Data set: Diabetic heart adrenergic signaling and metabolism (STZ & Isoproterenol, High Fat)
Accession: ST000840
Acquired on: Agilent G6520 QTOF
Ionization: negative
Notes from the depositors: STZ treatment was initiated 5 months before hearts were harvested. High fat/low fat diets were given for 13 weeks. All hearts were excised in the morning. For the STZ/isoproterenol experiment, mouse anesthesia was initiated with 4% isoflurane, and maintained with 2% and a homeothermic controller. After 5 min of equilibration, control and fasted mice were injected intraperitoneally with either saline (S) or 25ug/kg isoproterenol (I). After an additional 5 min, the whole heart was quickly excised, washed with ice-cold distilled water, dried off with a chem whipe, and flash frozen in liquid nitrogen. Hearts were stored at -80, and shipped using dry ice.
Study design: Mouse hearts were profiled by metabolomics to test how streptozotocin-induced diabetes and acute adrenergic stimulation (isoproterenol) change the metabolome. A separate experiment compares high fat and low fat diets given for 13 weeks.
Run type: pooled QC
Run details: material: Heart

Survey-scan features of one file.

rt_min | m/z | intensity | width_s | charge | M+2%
1.95 | 297.232 | 2.4e3 | 10 | - | -
1.95 | 279.111 | 2.2e3 | 18 | - | -
1.95 | 410.226 | 2.1e3 | 18 | - | -
1.95 | 455.208 | 1.6e3 | 9 | - | -
1.95 | 509.241 | 1.5e3 | 23 | - | -
1.95 | 518.295 | 1.4e3 | 10 | - | -
1.95 | 564.312 | 9.9e2 | 9 | - | -
1.95 | 170.021 | 9.7e2 | 16 | - | -
1.95 | 538.295 | 9.1e2 | 8 | - | -
1.97 | 599.299 | 3.7e3 | 22 | 1 | -
1.97 | 504.292 | 3.4e3 | 23 | - | -
1.97 | 157.115 | 3.3e3 | 17 | - | -
1.97 | 585.330 | 3.1e3 | 18 | 1 | -
1.97 | 315.083 | 2.7e3 | 18 | - | -
1.97 | 521.254 | 2.3e3 | 9 | - | -
1.97 | 441.258 | 2.1e3 | 14 | - | -
1.97 | 357.920 | 1.3e3 | 18 | - | -
1.97 | 60.990 | 1.1e3 | 22 | - | -
1.97 | 243.175 | 1.1e3 | 17 | - | -
1.97 | 693.949 | 1.0e3 | 10 | - | -
1.97 | 705.972 | 9.8e2 | 16 | - | -
1.97 | 818.553 | 9.7e2 | 20 | - | -
1.97 | 614.281 | 9.2e2 | 10 | - | -
1.98 | 541.346 | 3.0e3 | 14 | - | -
1.98 | 483.238 | 2.2e3 | 12 | - | -
1.98 | 322.263 | 1.9e3 | 13 | - | -
1.98 | 343.214 | 1.7e3 | 11 | - | -
1.98 | 553.187 | 1.5e3 | 17 | - | -
1.98 | 403.279 | 1.3e3 | 6 | - | -
2.00 | 305.237 | 4.2e3 | 16 | - | -
2.00 | 265.100 | 3.0e3 | 17 | - | -
2.00 | 385.165 | 1.6e3 | 16 | - | -
2.00 | 289.130 | 1.5e3 | 23 | - | -
2.00 | 513.303 | 1.5e3 | 8 | - | -
2.00 | 479.284 | 1.1e3 | 16 | - | -
2.00 | 265.242 | 9.5e2 | 13 | - | -
2.00 | 612.296 | 9.4e2 | 8 | - | -
2.00 | 350.290 | 9.0e2 | 9 | - | -
2.00 | 594.321 | 8.4e2 | 12 | - | -
2.02 | 307.252 | 4.3e3 | 17 | - | -
2.02 | 108.991 | 2.9e3 | 22 | - | -
2.02 | 894.586 | 2.0e3 | 27 | 1 | -
2.02 | 295.223 | 1.9e3 | 15 | - | -
2.02 | 326.293 | 1.9e3 | 16 | - | -
2.02 | 459.302 | 1.4e3 | 9 | - | -
2.02 | 297.109 | 1.4e3 | 7 | - | -
2.02 | 324.277 | 1.4e3 | 11 | - | -
2.02 | 451.163 | 1.4e3 | 20 | - | -
2.02 | 146.075 | 1.2e3 | 20 | - | -
2.02 | 545.275 | 8.9e2 | 8 | - | -
2.02 | 587.323 | 8.6e2 | 9 | - | -
2.03 | 667.297 | 3.6e3 | 14 | 1 | -
2.03 | 711.287 | 3.2e3 | 14 | 1 | -
2.03 | 193.064 | 2.2e3 | 19 | - | -
2.03 | 443.317 | 2.1e3 | 9 | - | -
2.03 | 447.153 | 1.9e3 | 7 | - | -
2.03 | 308.275 | 1.7e3 | 10 | - | -
2.03 | 279.036 | 1.7e3 | 9 | - | -
2.03 | 662.266 | 1.6e3 | 12 | - | -
2.03 | 297.115 | 1.5e3 | 11 | - | -
2.03 | 892.581 | 1.5e3 | 19 | 1 | -
2.03 | 312.228 | 1.4e3 | 13 | - | -
2.03 | 591.303 | 1.2e3 | 33 | - | -
2.03 | 394.251 | 1.2e3 | 17 | - | -
2.03 | 455.298 | 1.2e3 | 12 | - | -
2.03 | 145.042 | 1.1e3 | 16 | - | -
2.03 | 205.151 | 1.1e3 | 14 | - | -
2.03 | 871.593 | 1.1e3 | 12 | - | -
2.03 | 251.193 | 1.0e3 | 14 | - | -
2.03 | 312.280 | 9.9e2 | 4 | - | -
2.03 | 411.243 | 9.5e2 | 9 | - | -
2.03 | 223.117 | 9.4e2 | 9 | - | -
2.03 | 395.244 | 9.4e2 | 9 | - | -
2.03 | 566.524 | 9.2e2 | 14 | - | -
2.03 | 350.294 | 8.3e2 | 9 | - | -
2.03 | 116.902 | 8.2e2 | 10 | - | -
2.05 | 277.205 | 3.4e3 | 16 | 1 | -
2.05 | 239.227 | 2.7e3 | 16 | - | -
2.05 | 298.260 | 2.1e3 | 10 | - | -
2.05 | 93.030 | 2.0e3 | 15 | - | -
2.05 | 297.239 | 1.9e3 | 10 | - | -
2.05 | 341.199 | 1.8e3 | 12 | - | -
2.05 | 845.638 | 1.5e3 | 20 | - | -
2.05 | 251.190 | 1.2e3 | 19 | - | -
2.05 | 115.035 | 1.2e3 | 16 | - | -
2.05 | 366.320 | 1.2e3 | 10 | - | -
2.05 | 241.191 | 1.2e3 | 11 | - | -
2.05 | 489.207 | 1.2e3 | 9 | - | -
2.05 | 645.577 | 1.1e3 | 11 | - | -
2.05 | 192.060 | 8.8e2 | 6 | - | -
2.05 | 296.242 | 8.8e2 | 6 | - | -
2.07 | 227.192 | 3.6e3 | 17 | - | -
2.07 | 144.039 | 2.7e3 | 18 | - | -
2.07 | 168.058 | 2.3e3 | 23 | - | -
2.07 | 123.006 | 2.2e3 | 15 | - | -
2.07 | 286.215 | 2.2e3 | 17 | - | -
2.07 | 870.574 | 1.8e3 | 22 | - | -
2.07 | 632.571 | 1.2e3 | 14 | - | -
2.07 | 593.548 | 9.8e2 | 13 | - | -
2.07 | 60.014 | 9.0e2 | 17 | - | -
